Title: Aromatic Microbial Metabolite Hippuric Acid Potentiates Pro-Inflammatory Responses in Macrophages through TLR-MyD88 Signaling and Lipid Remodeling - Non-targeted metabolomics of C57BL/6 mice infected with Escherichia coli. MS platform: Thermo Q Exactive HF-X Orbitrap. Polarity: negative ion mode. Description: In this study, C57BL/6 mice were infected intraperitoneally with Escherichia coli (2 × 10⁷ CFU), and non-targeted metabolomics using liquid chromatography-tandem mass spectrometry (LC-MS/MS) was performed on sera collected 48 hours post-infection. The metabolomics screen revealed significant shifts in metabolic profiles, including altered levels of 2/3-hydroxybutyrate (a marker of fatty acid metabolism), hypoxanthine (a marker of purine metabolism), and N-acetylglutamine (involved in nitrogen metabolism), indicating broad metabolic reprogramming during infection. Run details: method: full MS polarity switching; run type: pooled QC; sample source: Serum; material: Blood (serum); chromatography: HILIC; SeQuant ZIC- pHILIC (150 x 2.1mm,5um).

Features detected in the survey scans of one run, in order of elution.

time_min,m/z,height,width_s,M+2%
1.24,267.7349,1.1e6,5,-
1.24,277.7193,1.1e6,6,-
1.24,473.3640,9.7e5,3,-
1.24,577.4846,8.3e5,8,-
1.24,736.5206,7.7e5,7,-
1.24,529.4267,7.1e5,8,-
1.24,274.1944,6.2e5,6,-
1.24,499.3796,5.9e5,3,-
1.24,276.2097,5.3e5,7,-
1.24,248.1783,4.7e5,3,-
1.24,562.4927,3.3e5,5,-
1.25,224.1784,3.5e6,7,-
1.25,265.2174,3.0e6,11,-
1.25,513.2756,2.4e6,8,-
1.25,238.1940,2.3e6,9,-
1.25,237.1863,2.2e6,7,-
1.25,355.2644,2.1e6,7,-
1.25,222.1628,1.9e6,7,-
1.25,70.8168,1.9e6,4,-
1.25,309.1744,1.9e6,9,-
1.25,339.2001,1.8e6,8,-
1.25,275.2309,1.7e6,11,-
1.25,311.2956,1.6e6,9,-
1.25,297.1529,1.6e6,8,-
1.25,259.1993,1.5e6,7,-
1.25,210.1627,1.4e6,10,-
1.25,235.1705,1.3e6,16,-
1.25,475.3799,1.3e6,5,-
1.25,449.3639,1.3e6,6,-
1.25,341.2700,1.3e6,9,-
1.25,447.3485,1.3e6,9,-
1.25,246.1915,1.2e6,11,-
1.25,262.1939,1.0e6,5,-
1.25,247.1994,8.9e5,3,-
1.25,212.1783,8.6e5,15,-
1.25,223.6722,7.4e5,5,-
1.25,258.1917,6.9e5,7,-
1.27,81.8092,1.3e6,8,-
1.27,301.0154,1.3e6,19,-
1.27,231.1678,1.2e6,10,-
1.27,337.3116,9.9e5,11,-
1.27,335.0597,9.8e5,7,-
1.27,232.1758,8.6e5,13,-
1.27,857.5204,8.6e5,7,-
1.27,451.3797,7.8e5,7,-
1.27,467.3747,6.0e5,4,-
1.27,419.3173,5.6e5,11,-
1.29,331.2645,3.7e6,10,-
1.29,295.2641,3.3e6,9,-
1.29,70.8171,2.3e6,9,-
1.29,344.1538,2.2e6,8,-
1.29,297.2800,1.9e6,6,-
1.29,239.2018,1.8e6,10,-
1.29,70.5638,1.8e6,9,-
1.29,561.4896,1.6e6,9,-
1.29,70.5645,1.6e6,9,-
1.29,251.1292,1.5e6,9,-
1.29,196.1469,1.5e6,4,-
1.29,535.4739,1.4e6,10,-
1.29,293.2125,1.4e6,9,-
1.29,375.0345,1.3e6,10,-
1.29,81.8100,1.3e6,8,-
1.29,315.2332,1.1e6,8,-
1.29,445.3328,1.1e6,10,-
1.29,96.9697,1.0e6,65,-
1.29,247.1707,9.8e5,8,-
1.29,357.2802,9.0e5,12,-
1.29,325.2175,9.0e5,10,-
1.29,75.8098,8.4e5,8,-
1.29,535.2669,8.1e5,4,-
1.29,509.4581,7.9e5,6,-
1.29,75.8092,7.8e5,8,-
1.29,261.1862,7.3e5,7,-
1.29,71.0679,5.4e5,10,-
1.29,71.0683,5.0e5,8,-
1.29,521.4216,4.9e5,9,-
1.31,275.2021,3.4e6,8,-
1.31,299.2592,2.3e6,9,-
1.31,321.2435,2.2e6,10,-
1.31,267.1968,2.1e6,9,-
1.31,221.1548,1.5e6,9,-
1.31,70.0600,1.5e6,9,-
1.31,209.1548,1.4e6,11,-
1.31,537.4893,1.2e6,8,-
1.31,282.6267,1.1e6,6,-
1.31,391.2855,8.4e5,10,-
1.31,69.3053,8.3e5,8,-
1.31,279.8805,8.2e5,7,-
1.31,66.9431,8.2e5,8,-
1.31,507.2732,7.3e5,11,-
1.31,69.3058,6.8e5,8,-
1.31,421.3327,6.5e5,7,-
1.31,277.8795,6.3e5,7,-
1.31,207.1391,6.0e5,10,-
1.31,70.0608,5.3e5,8,-
1.33,249.1863,3.2e6,9,-
1.33,213.1860,3.1e6,7,-
1.33,211.1704,2.3e6,8,-
1.33,195.1390,2.1e6,10,-
1.33,345.2436,1.6e6,9,-
1.33,293.1758,1.5e6,6,-
1.33,281.2849,1.4e6,9,-
1.33,248.0801,1.3e6,12,-
1.33,70.0606,8.8e5,10,-
1.33,254.0502,8.4e5,7,-
1.33,66.7084,7.2e5,8,-
1.33,265.1447,5.5e5,7,-
1.33,467.0640,4.6e5,13,-
1.35,269.2126,3.8e6,10,-
1.35,209.1184,2.4e6,6,-
1.35,255.2434,2.2e6,9,-
1.35,215.1653,1.3e6,8,-
1.35,93.0012,7.9e5,10,-
1.37,271.2281,3.9e6,15,-
1.37,213.1497,3.0e6,9,-
1.37,313.2386,2.5e6,9,-
1.37,282.2468,1.5e6,11,-
1.37,77.2715,1.4e6,4,-
1.37,243.1967,1.3e6,13,-
1.37,335.2230,1.2e6,11,-
1.37,496.2744,1.2e6,10,-
1.37,77.2722,1.2e6,4,-
1.37,185.1547,1.1e6,12,-
1.37,255.1974,8.2e5,18,-
1.37,299.0443,6.5e5,11,-
1.37,266.1399,5.1e5,7,-
1.37,173.8609,4.9e5,4,-
1.37,712.4279,4.4e5,9,-
1.37,173.8588,4.0e5,4,-
1.39,149.0095,4.2e6,7,-
1.39,240.0594,3.8e6,15,-
1.39,224.0281,2.8e6,18,-
1.39,166.0404,2.4e6,10,-
1.39,169.1234,2.2e6,7,-
1.39,187.1339,2.2e6,6,-
1.39,314.0779,1.9e6,11,-
1.39,183.1390,1.9e6,6,-
1.39,185.1183,1.1e6,25,-
1.39,301.0234,8.1e5,19,-
1.39,250.1452,6.7e5,17,-
1.39,547.2668,6.1e5,6,-
1.39,345.2072,5.8e5,6,-
1.39,377.1608,4.6e5,17,-
1.40,447.0644,3.4e6,8,21
1.40,253.1447,3.0e6,8,-
1.40,371.0661,2.2e6,8,-
1.40,300.0258,1.5e6,7,-
1.40,357.0141,1.4e6,15,-
1.40,507.0309,1.4e6,4,-
1.40,298.0468,1.1e6,8,-
1.40,282.9950,9.4e5,4,-
1.40,521.0834,9.3e5,6,-
1.40,156.1155,9.1e5,6,-
1.40,179.0913,8.9e5,4,-
1.40,449.3042,8.5e5,18,-
1.40,431.0327,6.5e5,18,-
1.40,429.3738,5.5e5,8,-
1.40,581.0505,5.3e5,12,-
1.40,531.3003,3.6e5,15,-
1.40,515.2692,3.4e5,13,-
1.40,505.0524,3.2e5,13,-
1.42,291.1966,3.3e6,17,-
1.42,846.5888,2.2e6,20,17
1.42,419.2936,1.3e6,17,-
1.42,221.0820,1.0e6,6,-
1.42,167.1077,6.5e5,4,-
1.42,756.5566,5.0e5,21,-
1.42,333.2073,4.6e5,27,-
1.42,892.5729,3.6e5,13,-
1.42,435.0089,2.5e5,9,-
1.44,866.5574,2.9e6,19,-
1.44,842.5572,2.5e6,18,-
1.44,374.2451,2.3e6,18,-
1.44,311.2230,1.8e6,17,-
1.44,844.5733,1.4e6,20,-
1.44,349.2385,1.2e6,9,-
1.44,433.0123,1.2e6,11,-
1.44,870.5882,1.0e6,8,-
1.44,894.5883,7.0e5,15,-
1.44,698.4882,6.9e5,15,-
1.44,816.5415,5.4e5,19,-
1.44,840.5414,4.5e5,16,-
1.44,375.0247,3.5e5,19,-
1.44,474.2865,3.5e5,9,-
1.44,451.2457,3.5e5,7,-
1.46,155.1078,2.6e6,13,-
1.46,279.1240,1.2e6,8,-
1.46,257.1759,4.4e5,20,-
1.46,135.9709,4.1e5,35,-
1.46,299.1866,4.0e5,9,-
1.46,467.3744,3.9e5,7,-
1.46,303.2383,3.0e5,10,-
1.46,671.4671,2.5e5,17,-
1.48,200.1292,1.1e6,7,-
1.48,253.2098,6.0e5,10,-
1.48,500.2862,4.8e5,6,-
1.48,198.1136,3.1e5,16,-
1.48,253.1813,3.0e5,7,-
1.50,619.2899,3.3e6,20,-
1.50,697.4827,8.5e5,16,-
1.50,358.9934,8.0e5,19,-
1.50,363.2179,8.0e5,18,-
1.50,282.2485,7.1e5,9,-
1.50,255.2442,7.1e5,15,-
1.50,544.2689,7.1e5,10,-
1.50,154.0999,6.4e5,20,-
1.50,568.2689,6.3e5,9,-
1.50,868.5695,6.3e5,16,-
1.50,255.2669,5.0e5,13,-
1.50,347.2592,2.9e5,13,-
1.50,295.1552,2.9e5,18,-
1.50,315.0582,2.8e5,12,-
1.50,127.0763,2.7e5,21,-
1.50,327.1817,2.4e5,12,-
1.52,91.0220,3.2e6,4,-
1.52,361.2024,1.3e6,17,-
1.52,389.2701,9.0e5,17,-
1.52,159.1026,8.6e5,18,-
1.52,309.2073,6.1e5,17,-
1.52,377.0040,4.3e5,8,-
1.52,731.4061,4.0e5,12,-
1.52,361.2385,3.0e5,8,-
1.52,841.5436,2.6e5,11,-
1.52,313.2025,2.3e5,10,-
1.53,301.0061,7.0e5,13,-
1.53,595.2897,6.9e5,7,-
1.53,763.5625,6.3e5,18,-
1.53,211.1341,4.6e5,36,-
1.53,241.0392,4.0e5,8,-
1.53,297.2072,3.0e5,22,-
1.53,279.2083,2.7e5,8,-
1.53,281.2234,2.7e5,7,-
1.53,255.2115,2.6e5,7,-
1.53,317.1607,2.3e5,17,-
1.55,242.1764,7.9e5,15,-
1.55,457.3329,4.8e5,22,-
1.55,761.5464,3.2e5,15,-
1.55,225.1133,2.8e5,32,-
1.55,415.3222,2.7e5,12,-
1.55,697.2925,2.6e5,8,-
1.55,201.0228,2.5e5,10,-
1.57,285.2072,1.6e6,18,-
1.57,821.5777,7.3e5,11,-
1.57,169.0870,4.1e5,34,-
1.57,238.1530,4.1e5,9,-
1.57,315.2541,2.8e5,8,-
1.57,431.3168,2.2e5,8,-
1.59,91.0221,3.4e6,4,-
1.59,526.2848,5.7e5,18,-
1.59,233.1549,4.6e5,25,-
1.59,165.0193,3.8e5,40,-
1.59,369.2286,3.8e5,17,-
1.59,148.0999,3.6e5,17,-
1.59,333.0077,3.3e5,21,-
1.59,255.1605,3.3e5,19,-
1.59,257.1396,3.0e5,10,-
1.59,117.0193,2.6e5,9,-
1.59,359.1868,2.3e5,15,-
1.61,189.0029,9.4e5,18,-
1.61,205.1598,5.9e5,16,-
1.63,336.3273,2.8e5,16,-
1.63,68.9957,2.7e5,15,-
1.63,239.1290,2.7e5,10,-
1.65,281.2383,6.9e5,4,-
1.65,183.1026,4.4e5,36,-
1.65,153.0921,3.2e5,16,-
1.65,323.0400,2.7e5,16,-
1.65,203.0021,2.7e5,12,-
1.65,349.0026,2.4e5,7,-
1.66,153.0193,1.1e6,17,-
1.66,337.0390,5.6e5,16,-
1.66,193.0870,3.5e5,16,-
1.66,599.3207,2.3e5,10,-
1.66,188.0066,2.3e5,9,-
1.68,78.9590,2.0e6,4,-
1.68,152.9958,1.0e6,6,-
1.68,437.2588,4.5e5,6,-
1.68,144.1110,4.0e5,27,-
1.68,241.1447,3.7e5,23,-
1.68,229.1446,3.2e5,26,-
1.68,526.2949,2.9e5,13,-
1.70,142.0999,2.1e6,18,-
1.70,129.0920,1.9e6,22,-
1.70,186.1136,7.5e5,23,-
1.70,107.0502,6.5e5,17,-
1.70,331.1917,4.5e5,16,-
1.70,764.5655,4.4e5,11,-
1.70,287.2305,3.7e5,6,-
1.70,227.1291,3.2e5,34,-
1.70,564.3105,2.5e5,9,-
1.70,243.1240,2.2e5,13,-
1.72,525.2822,3.1e6,20,-
1.72,182.0460,1.3e6,10,-
1.72,171.1027,1.1e6,21,-
1.72,174.9872,8.2e5,17,-
1.72,142.6015,6.1e5,10,-
1.72,188.0717,3.4e5,18,-
1.72,449.3276,2.9e5,17,-
1.72,141.5938,2.5e5,10,-
1.74,405.2650,2.6e6,26,-
1.74,477.2821,1.6e6,19,-
1.74,185.0819,8.2e5,19,-
1.74,87.0087,5.6e5,29,-
1.74,128.5725,4.6e5,21,-
1.74,97.0658,3.0e5,12,-
1.74,147.0921,2.8e5,16,-
1.74,598.3734,2.3e5,9,-
1.76,188.9862,3.3e6,3,-
1.76,78.9590,3.1e6,4,-
1.76,478.2943,2.1e6,18,-
1.76,173.9947,1.2e6,19,-
1.76,508.2601,1.1e6,19,-
1.76,437.2588,8.1e5,4,-
1.76,99.0451,7.1e5,29,-
1.76,128.5740,3.8e5,20,-
1.76,241.1083,3.6e5,23,-
1.76,598.3157,3.6e5,11,-
1.76,311.1865,2.5e5,13,-
1.78,566.3258,2.3e6,18,-
1.78,496.2816,1.6e6,18,-
1.78,141.0921,1.5e6,18,-
1.78,484.2598,1.3e6,16,-
1.78,453.2820,9.7e5,15,-
1.78,283.1914,8.6e5,19,-
1.78,493.3134,7.7e5,20,-
1.78,536.2790,6.7e5,13,-
1.78,163.0401,5.2e5,19,-
1.78,502.2947,4.6e5,19,-
1.78,109.0294,4.4e5,11,-
1.78,199.0977,4.0e5,26,-
1.78,630.3440,3.6e5,13,-
1.78,211.0977,3.4e5,34,-
1.78,109.3191,2.3e5,9,-
1.80,115.0764,4.0e6,19,24
1.80,606.3431,3.0e6,18,-
1.80,507.2520,1.6e6,19,-
1.80,296.0996,9.1e5,13,-
1.80,498.2634,8.6e5,20,-
1.80,300.1817,8.3e5,11,-
1.80,105.0376,7.6e5,11,-
1.80,302.9850,6.3e5,11,-
1.80,152.0677,4.7e5,8,-
1.80,610.3733,4.0e5,16,-
1.80,449.2677,3.6e5,17,-
1.80,436.2835,3.6e5,15,-
1.80,154.0370,2.4e5,9,-
1.80,67.1493,2.3e5,12,-
1.80,65.0415,2.1e5,6,-
1.81,180.0193,3.3e6,15,-
1.81,483.2522,2.5e6,19,-
1.81,480.3100,2.3e6,19,-
1.81,345.2073,1.6e6,17,-
1.81,570.3421,1.5e6,15,-
1.81,494.2657,9.3e5,18,-
1.81,512.2789,8.2e5,15,-
1.81,155.0713,7.7e5,25,-
1.81,151.0165,7.2e5,15,-
1.81,568.3628,6.3e5,15,-
1.81,544.3417,6.2e5,16,-
1.81,608.3585,4.9e5,16,-
1.81,486.2751,4.9e5,8,-
1.81,146.0909,3.5e5,18,-
1.81,67.1489,3.3e5,13,-
1.81,349.1424,3.1e5,12,-
1.81,305.1428,3.0e5,4,-
1.81,518.2881,2.5e5,10,-
1.81,379.1409,2.2e5,10,-
1.81,358.1695,2.1e5,9,-
1.83,461.2683,4.1e6,18,-
1.83,452.2787,3.5e6,17,-
1.83,520.3415,3.2e6,18,6
1.83,602.3110,1.9e6,15,-
1.83,492.2501,1.1e6,13,-
1.83,455.2207,1.1e6,13,-
1.83,125.0009,1.1e6,16,-
1.83,406.2682,8.1e5,25,-
1.83,365.2334,7.5e5,13,-
1.83,157.0869,7.5e5,13,-
1.83,170.0823,6.3e5,13,-
1.83,135.0921,6.2e5,7,-
1.83,113.0607,6.0e5,27,-
1.83,556.3461,5.4e5,12,-
1.83,508.3410,5.3e5,17,-
1.83,203.0926,5.1e5,9,-
1.83,145.0847,5.0e5,15,-
1.83,443.2571,4.3e5,16,-
1.83,420.2606,4.1e5,12,-
1.83,566.3463,3.3e5,16,-
1.83,108.8153,3.1e5,17,-
1.83,562.3154,3.1e5,15,-
1.83,391.2494,2.6e5,12,-
1.83,146.0925,2.5e5,17,-
1.83,450.2629,2.5e5,10,-
1.83,109.3181,2.4e5,13,-
1.83,139.3353,2.4e5,7,-
1.83,503.3012,2.4e5,16,-
1.85,492.3101,3.3e6,17,-
1.85,542.3258,3.1e6,19,-
1.85,138.0196,2.8e6,63,-
1.85,149.0607,2.5e6,9,-
